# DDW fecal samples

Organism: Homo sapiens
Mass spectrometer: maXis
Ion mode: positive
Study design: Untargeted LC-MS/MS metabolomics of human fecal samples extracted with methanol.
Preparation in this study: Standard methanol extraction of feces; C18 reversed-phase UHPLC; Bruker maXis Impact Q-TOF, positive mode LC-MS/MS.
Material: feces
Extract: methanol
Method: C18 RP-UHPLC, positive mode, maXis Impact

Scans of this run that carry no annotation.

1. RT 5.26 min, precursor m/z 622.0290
strong (>30%): 622.0289
medium (5-30%): 540.0054
weak (<5%): 558.0162 541.0091 477.9888 475.9941 455.9890 415.9734 413.9767 393.9705

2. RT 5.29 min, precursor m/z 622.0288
strong (>30%): 622.0290
medium (5-30%): 540.0059 477.9892
weak (<5%): 558.0158 541.0076 475.9933 455.9873 415.9722 413.9767 393.9708

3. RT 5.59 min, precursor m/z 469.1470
strong (>30%): 469.1463
medium (5-30%): 237.1004
weak (<5%): 381.0981 347.1098 319.1466 277.0646 233.0779 219.0933 129.0531

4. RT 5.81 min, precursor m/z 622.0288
strong (>30%): 622.0291
medium (5-30%): 540.0059
weak (<5%): 558.0169 541.0090 477.9887 475.9928 455.9874 415.9728 413.9767 393.9709

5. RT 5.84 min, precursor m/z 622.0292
strong (>30%): 622.0294
medium (5-30%): 540.0059
weak (<5%): 558.0172 541.0104 477.9889 475.9933 455.9873 415.9738 413.9763 393.9708

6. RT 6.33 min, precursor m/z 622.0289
strong (>30%): 622.0287
medium (5-30%): 540.0061
weak (<5%): 558.0175 541.0104 477.9899 475.9942 455.9867 415.9705 413.9780 393.9704

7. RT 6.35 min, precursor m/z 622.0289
strong (>30%): 622.0289
medium (5-30%): 540.0064
weak (<5%): 558.0175 541.0087 477.9883 475.9927 455.9862 415.9717 413.9772 393.9708

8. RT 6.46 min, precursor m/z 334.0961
strong (>30%): 149.0592 105.0333
medium (5-30%): 215.0224 197.0112 179.0016 160.9908 150.0627
weak (<5%): 285.0633 267.0541 106.0367

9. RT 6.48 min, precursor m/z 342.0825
strong (>30%): 149.0590 105.0335
medium (5-30%): 283.0264 238.9996 220.9901 212.9843 200.9848 182.9736 150.0632 106.0361

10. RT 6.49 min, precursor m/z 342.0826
strong (>30%): 149.0591 105.0331
medium (5-30%): 283.0247 265.0138 238.9990 212.9839 200.9857 194.9732 182.9745 106.0371

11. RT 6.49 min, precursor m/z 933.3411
strong (>30%): 620.2291 619.2252
medium (5-30%): 637.2335 621.2284 469.0480

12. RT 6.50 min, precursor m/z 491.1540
strong (>30%): 475.1066 334.0965 149.0589 105.0334
medium (5-30%): 476.1104 371.0798 335.0996 285.0637 215.0215 197.0115

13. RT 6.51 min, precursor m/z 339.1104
strong (>30%): 337.1041
medium (5-30%): 339.1139 149.0598 105.0329
weak (<5%): 212.9822

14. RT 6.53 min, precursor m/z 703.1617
strong (>30%): 407.0578
medium (5-30%): 409.0519 408.0594 390.0540 389.0458 373.2232 337.1045 285.0609 267.0557 149.0585

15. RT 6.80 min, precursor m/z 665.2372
strong (>30%): 351.1203 337.1046
medium (5-30%): 352.1247 338.1067
weak (<5%): 335.2254

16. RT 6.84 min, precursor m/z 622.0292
strong (>30%): 622.0291
medium (5-30%): 540.0056
weak (<5%): 558.0173 541.0114 477.9903 475.9956 455.9879 415.9735 413.9762 393.9715

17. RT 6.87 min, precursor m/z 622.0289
strong (>30%): 622.0287
medium (5-30%): 540.0055
weak (<5%): 558.0166 541.0105 477.9905 475.9939 455.9875 415.9718 413.9762 393.9704

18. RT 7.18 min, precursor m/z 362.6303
strong (>30%): 163.0757 105.0338
medium (5-30%): 215.0226 197.0123 179.0021 164.0792 160.9911 106.0374

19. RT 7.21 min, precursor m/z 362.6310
strong (>30%): 197.0124 163.0751 105.0340
medium (5-30%): 215.0233 179.0024 164.0789 160.9904 106.0375
weak (<5%): 243.0996

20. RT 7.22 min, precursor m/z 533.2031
strong (>30%): 503.1396 399.1130 362.1296 163.0757 105.0338
medium (5-30%): 521.1510 504.1408 381.1023 301.1104 215.0227

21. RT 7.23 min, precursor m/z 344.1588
strong (>30%): 163.0756 105.0338
medium (5-30%): 164.0788 106.0372

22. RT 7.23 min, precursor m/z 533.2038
strong (>30%): 504.1440 503.1398 399.1133 362.1295 301.1104 163.0758 105.0340
medium (5-30%): 521.1498 400.1154 381.1017

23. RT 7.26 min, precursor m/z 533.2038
strong (>30%): 521.1501 504.1436 503.1410 399.1136 362.1295 163.0757 105.0339
medium (5-30%): 381.1025 301.1115 215.0235

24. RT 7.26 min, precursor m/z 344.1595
strong (>30%): 163.0756 105.0339
medium (5-30%): 164.0789 106.0371

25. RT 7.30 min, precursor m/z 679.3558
strong (>30%): 365.1385
medium (5-30%): 679.3532 366.1431 355.2160 338.1108 337.2052 337.1060
weak (<5%): 367.1460 338.2098

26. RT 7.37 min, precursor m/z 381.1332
strong (>30%): 261.1107
medium (5-30%): 337.2059 275.1566 262.1154 257.1393
weak (<5%): 271.0992

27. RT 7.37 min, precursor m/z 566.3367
strong (>30%): 566.3361 564.6649 564.3311 563.9931
medium (5-30%): 419.1792 401.1746 359.2142 347.1127 165.0937 133.0854

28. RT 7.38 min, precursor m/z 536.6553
strong (>30%): 534.9783 534.6404 337.2075 314.1415 309.1361 291.1265 275.1534 273.1171
medium (5-30%): 310.1401 255.1046

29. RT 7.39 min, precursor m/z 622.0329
strong (>30%): 622.0331
medium (5-30%): 540.0093 477.9924
weak (<5%): 558.0204 541.0103 475.9963 455.9893 415.9763 393.9728 321.2420

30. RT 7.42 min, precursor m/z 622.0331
strong (>30%): 622.0330
medium (5-30%): 540.0093 477.9923
weak (<5%): 558.0200 541.0137 475.9959 455.9901 415.9747 413.9806 393.9741

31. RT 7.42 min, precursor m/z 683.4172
strong (>30%): 683.4131
medium (5-30%): 275.1569
weak (<5%): 681.4068 680.9062 680.4049 451.2321 257.1445 247.2045 144.0785 133.0869

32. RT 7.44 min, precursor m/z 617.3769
strong (>30%): 617.3738 540.0097
medium (5-30%): 614.3616 558.0203 477.9919 475.9973 455.9888 413.9812 393.9747
weak (<5%): 614.8705

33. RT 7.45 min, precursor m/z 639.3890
strong (>30%): 639.3859
weak (<5%): 637.3745 636.8821 636.3793 291.2332 247.2098 177.1116 133.0872 121.0647 89.0607

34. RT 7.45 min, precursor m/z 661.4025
strong (>30%): 661.3999
medium (5-30%): 365.1397
weak (<5%): 659.3954 658.8905 658.3900 366.1388 229.1585 177.1130 166.0891 133.0842

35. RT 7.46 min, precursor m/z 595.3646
strong (>30%): 595.3607
medium (5-30%): 592.3472
weak (<5%): 593.3508 592.8511 451.2358 247.2059 177.1152 166.0892 133.0849 121.0641

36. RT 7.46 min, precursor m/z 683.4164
strong (>30%): 683.4136
weak (<5%): 681.4131 680.9096 680.4197 497.3973 365.1376 165.0944 133.0864

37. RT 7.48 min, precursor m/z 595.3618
strong (>30%): 595.3605
medium (5-30%): 592.3514
weak (<5%): 592.8514 371.2096 353.2046 319.2313 297.2405 247.2032 133.0849 121.0658

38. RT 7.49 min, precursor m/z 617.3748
strong (>30%): 617.3741 540.0110 319.2259
medium (5-30%): 558.0171 477.9918 475.9964 455.9883 413.9778 393.9746 320.2292

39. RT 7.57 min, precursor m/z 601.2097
strong (>30%): 601.2098
medium (5-30%): 381.0947 319.2252 233.0784
weak (<5%): 479.1600 409.1300 382.1000

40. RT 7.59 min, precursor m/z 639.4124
strong (>30%): 639.4094
medium (5-30%): 637.3666 443.3604 309.2872 89.0608
weak (<5%): 357.2359

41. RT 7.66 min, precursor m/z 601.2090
strong (>30%): 601.2083
medium (5-30%): 479.1713 381.0981 233.0799
weak (<5%): 480.1728 421.1290 382.1000 283.2661 261.1095 234.0822

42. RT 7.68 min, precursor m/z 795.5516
strong (>30%): 795.5487
weak (<5%): 731.9330 729.9401 608.5646 607.5627 606.5604

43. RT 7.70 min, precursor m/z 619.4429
strong (>30%): 619.4432 540.0091
medium (5-30%): 558.0205 477.9924 475.9967 455.9885 415.9767 413.9809 393.9734 331.9565

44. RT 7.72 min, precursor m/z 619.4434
strong (>30%): 619.4437 540.0087
medium (5-30%): 558.0213 477.9923 475.9949 455.9904 415.9742 413.9791 393.9743
weak (<5%): 331.9556

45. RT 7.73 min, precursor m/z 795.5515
strong (>30%): 795.5503
weak (<5%): 729.9415 607.5625 606.5541 337.1044

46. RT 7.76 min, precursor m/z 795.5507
strong (>30%): 795.5504
weak (<5%): 729.9352 608.5640 607.5608 606.5591 605.5485

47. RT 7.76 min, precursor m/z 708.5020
strong (>30%): 708.5006
weak (<5%): 705.4655 355.2832

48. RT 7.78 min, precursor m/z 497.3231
strong (>30%): 497.3228
medium (5-30%): 494.8158 494.3134 155.0098 133.0913
weak (<5%): 207.0580

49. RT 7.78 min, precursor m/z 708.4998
strong (>30%): 708.5006
weak (<5%): 365.1400

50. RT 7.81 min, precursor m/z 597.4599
strong (>30%): 299.2597
medium (5-30%): 300.2636 297.2433 281.2496 263.2379 253.2531 245.2283 141.1283
weak (<5%): 133.0874 111.1177

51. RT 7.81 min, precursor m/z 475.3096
strong (>30%): 475.3089 473.3490
medium (5-30%): 472.8043 355.2193
weak (<5%): 472.2982 373.2293

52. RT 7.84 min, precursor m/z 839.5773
strong (>30%): 839.5753
medium (5-30%): 501.2607
weak (<5%): 502.2667

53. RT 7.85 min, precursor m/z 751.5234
strong (>30%): 751.5232
weak (<5%): 751.6555

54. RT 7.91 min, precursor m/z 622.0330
strong (>30%): 622.0330 619.4434
medium (5-30%): 620.4471 540.0086
weak (<5%): 558.0206 477.9932 475.9948 455.9900 415.9751 393.9729

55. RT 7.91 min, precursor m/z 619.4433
strong (>30%): 619.4432
medium (5-30%): 558.0206 540.0100 477.9911 475.9955
weak (<5%): 541.0091 455.9905 415.9742 413.9801 393.9715

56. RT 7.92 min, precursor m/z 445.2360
strong (>30%): 445.2360 443.3377 389.1726
medium (5-30%): 390.1763 343.1667 333.1095 315.0988 287.1038 259.0359 179.0689

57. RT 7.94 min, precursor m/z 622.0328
strong (>30%): 622.0330
medium (5-30%): 620.4465 619.4434 540.0098
weak (<5%): 558.0201 477.9918 475.9961 455.9911 415.9742 393.9738

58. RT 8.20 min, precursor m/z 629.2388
strong (>30%): 629.2387
medium (5-30%): 507.2008 410.1321 409.1276 287.0895 261.1129
weak (<5%): 508.2073 262.1081 243.0975

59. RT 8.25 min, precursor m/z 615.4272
strong (>30%): 615.4266
weak (<5%): 614.4039

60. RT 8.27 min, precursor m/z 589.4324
strong (>30%): 589.4319
medium (5-30%): 410.3470 409.3500
weak (<5%): 427.3576 411.3578

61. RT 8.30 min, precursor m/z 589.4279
strong (>30%): 589.4313 409.3491
medium (5-30%): 587.3969 410.3501
weak (<5%): 411.3571

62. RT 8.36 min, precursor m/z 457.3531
strong (>30%): 457.3529
medium (5-30%): 439.3589 325.2921 245.2256
weak (<5%): 409.3485

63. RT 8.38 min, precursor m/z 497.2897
strong (>30%): 497.2888
medium (5-30%): 495.2902 331.2153 185.0849 168.0377

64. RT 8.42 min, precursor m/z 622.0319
strong (>30%): 622.0314
medium (5-30%): 540.0081
weak (<5%): 558.0189 541.0121 477.9915 475.9957 455.9899 415.9754 413.9785 393.9733

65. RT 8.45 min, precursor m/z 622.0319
strong (>30%): 622.0319
medium (5-30%): 540.0079
weak (<5%): 558.0189 541.0098 477.9919 475.9959 455.9906 415.9745 413.9789 393.9731

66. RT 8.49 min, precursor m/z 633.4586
strong (>30%): 633.4547
medium (5-30%): 631.4113 337.1971 335.2257 335.1700 309.2804 283.2661
weak (<5%): 631.3473

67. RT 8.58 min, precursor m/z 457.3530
strong (>30%): 457.3528
weak (<5%): 439.3537 438.3418 395.3707 173.0193 135.1192 121.0984

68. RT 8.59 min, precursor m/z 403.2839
strong (>30%): 403.2824
medium (5-30%): 337.2075 312.2950 311.2995

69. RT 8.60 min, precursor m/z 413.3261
strong (>30%): 413.3253
medium (5-30%): 172.0614 133.0984 102.0543
weak (<5%): 97.0652

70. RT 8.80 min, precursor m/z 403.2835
strong (>30%): 177.0906 137.0596
medium (5-30%): 403.2840 191.1056 163.0757 138.0638
weak (<5%): 151.0755 115.9646 109.0645

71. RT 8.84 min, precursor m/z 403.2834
strong (>30%): 137.0593
medium (5-30%): 403.2817 191.1060 178.0953 177.0919 163.0744 138.0635 109.0639
weak (<5%): 151.0764 121.0673

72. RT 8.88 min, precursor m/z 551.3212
strong (>30%): 551.3208
medium (5-30%): 495.2638 477.2457 451.2673 449.2531
weak (<5%): 478.2535 421.1858 331.2170 313.2060 276.1599

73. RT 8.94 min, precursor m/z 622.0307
strong (>30%): 622.0304
medium (5-30%): 540.0074
weak (<5%): 558.0166 541.0084 477.9896 475.9951 455.9892 415.9732 413.9763 393.9715

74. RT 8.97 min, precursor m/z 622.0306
strong (>30%): 622.0301
medium (5-30%): 540.0071
weak (<5%): 558.0182 541.0092 477.9904 475.9943 455.9881 415.9740 413.9774 393.9719

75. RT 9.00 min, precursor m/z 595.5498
strong (>30%): 595.5499
medium (5-30%): 593.4134 593.3636 593.3357 578.5468 577.5400 331.3047
weak (<5%): 313.2943 131.0870 77.0056

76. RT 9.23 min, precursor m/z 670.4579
strong (>30%): 670.4591
weak (<5%): 667.5108 667.4379

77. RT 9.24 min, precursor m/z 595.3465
strong (>30%): 595.3478
medium (5-30%): 539.2853
weak (<5%): 593.4022 593.3333 592.4239 541.2903 540.2883 521.2662 465.2113 322.1664

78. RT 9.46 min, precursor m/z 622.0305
strong (>30%): 622.0303
medium (5-30%): 540.0070 477.9899
weak (<5%): 558.0185 541.0100 475.9938 455.9875 415.9718 413.9770 393.9715

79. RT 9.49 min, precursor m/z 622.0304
strong (>30%): 622.0306
medium (5-30%): 540.0075
weak (<5%): 558.0176 541.0101 477.9907 475.9942 455.9872 415.9726 413.9792 393.9709

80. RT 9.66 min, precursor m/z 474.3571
strong (>30%): 474.3568
medium (5-30%): 363.2324 362.2314 250.1056

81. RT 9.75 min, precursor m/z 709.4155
strong (>30%): 709.4160 707.4000
medium (5-30%): 653.3519 651.3405 579.2731
weak (<5%): 706.4884 654.3605 633.3327 577.2632 566.5511

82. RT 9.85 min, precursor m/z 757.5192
strong (>30%): 757.5226
medium (5-30%): 755.5520 184.0732
weak (<5%): 429.3820

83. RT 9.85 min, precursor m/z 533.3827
strong (>30%): 533.3842
medium (5-30%): 531.3466 444.3770 149.1399
weak (<5%): 213.1601 211.1465 175.1517 159.1173 147.1152

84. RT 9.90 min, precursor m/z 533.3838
strong (>30%): 533.3817
weak (<5%): 531.3677 444.3724 282.2802 239.1766 175.1474 145.0978 143.0841

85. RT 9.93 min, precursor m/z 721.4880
strong (>30%): 721.4847
medium (5-30%): 719.4915 718.4514 663.4786 577.5248 533.3826 437.2106 184.0718
weak (<5%): 605.5475 538.5059

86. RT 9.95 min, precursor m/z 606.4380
strong (>30%): 434.2897 322.1659
medium (5-30%): 606.4391 546.4230 435.2975 323.1674 304.1548 283.2614 276.1592 258.1452

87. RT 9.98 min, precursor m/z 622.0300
strong (>30%): 622.0303
medium (5-30%): 540.0068
weak (<5%): 558.0180 477.9898 475.9956 455.9878 415.9737 413.9765 393.9709 331.9538

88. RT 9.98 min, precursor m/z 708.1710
strong (>30%): 708.1710
weak (<5%): 705.4924 358.0699 357.0742 356.0683 355.0737 299.0624 225.0444 223.0654 184.0759

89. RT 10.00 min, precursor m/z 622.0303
strong (>30%): 622.0302
medium (5-30%): 540.0066 477.9907
weak (<5%): 558.0177 541.0112 475.9958 455.9873 415.9731 413.9788 393.9715

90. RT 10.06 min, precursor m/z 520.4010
strong (>30%): 520.4011 250.1433
medium (5-30%): 408.2745 296.1500 278.1371 251.1477 232.1341 191.1064 190.1235 149.0964

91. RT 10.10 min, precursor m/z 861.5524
strong (>30%): 528.3000 527.3016 471.2394 415.1760
medium (5-30%): 731.4141 582.2419 563.2272 472.2402 441.2993 416.1791

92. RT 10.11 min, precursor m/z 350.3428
strong (>30%): 350.3429
medium (5-30%): 282.1609 86.0974
weak (<5%): 283.1694 252.1160 212.0850 138.0929 112.0749

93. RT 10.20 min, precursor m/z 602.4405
strong (>30%): 602.4416
medium (5-30%): 600.4228 599.4679 490.3146 488.2999 378.1903
weak (<5%): 491.3218 395.3669 319.1856 317.1723

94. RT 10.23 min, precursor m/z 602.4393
strong (>30%): 602.4405
medium (5-30%): 600.4279 599.4780 491.3255 490.3179 321.1689 319.2286 317.1708 125.0791 124.0867

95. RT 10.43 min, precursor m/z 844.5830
strong (>30%): 844.5858
weak (<5%): 675.4852

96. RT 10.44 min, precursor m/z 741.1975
strong (>30%): 415.0367 359.0291 300.0623 299.0623 262.2534 239.0950 167.0552
medium (5-30%): 355.0713 225.0425 149.0440

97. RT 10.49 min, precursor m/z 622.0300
strong (>30%): 622.0297
medium (5-30%): 540.0068
weak (<5%): 558.0164 541.0076 477.9893 475.9944 455.9881 415.9733 413.9771 393.9713

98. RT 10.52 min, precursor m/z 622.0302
strong (>30%): 622.0300
medium (5-30%): 540.0066 477.9905
weak (<5%): 558.0175 541.0079 475.9946 455.9882 415.9730 413.9766 393.9703

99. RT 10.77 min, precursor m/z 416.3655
strong (>30%): 151.0750
medium (5-30%): 416.3661 191.1067 177.0903 152.0800 150.0673
weak (<5%): 205.1224 123.0795

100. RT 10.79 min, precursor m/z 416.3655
strong (>30%): 151.0750
medium (5-30%): 416.3655 191.1064 177.0905 152.0800 150.0674
weak (<5%): 123.0803
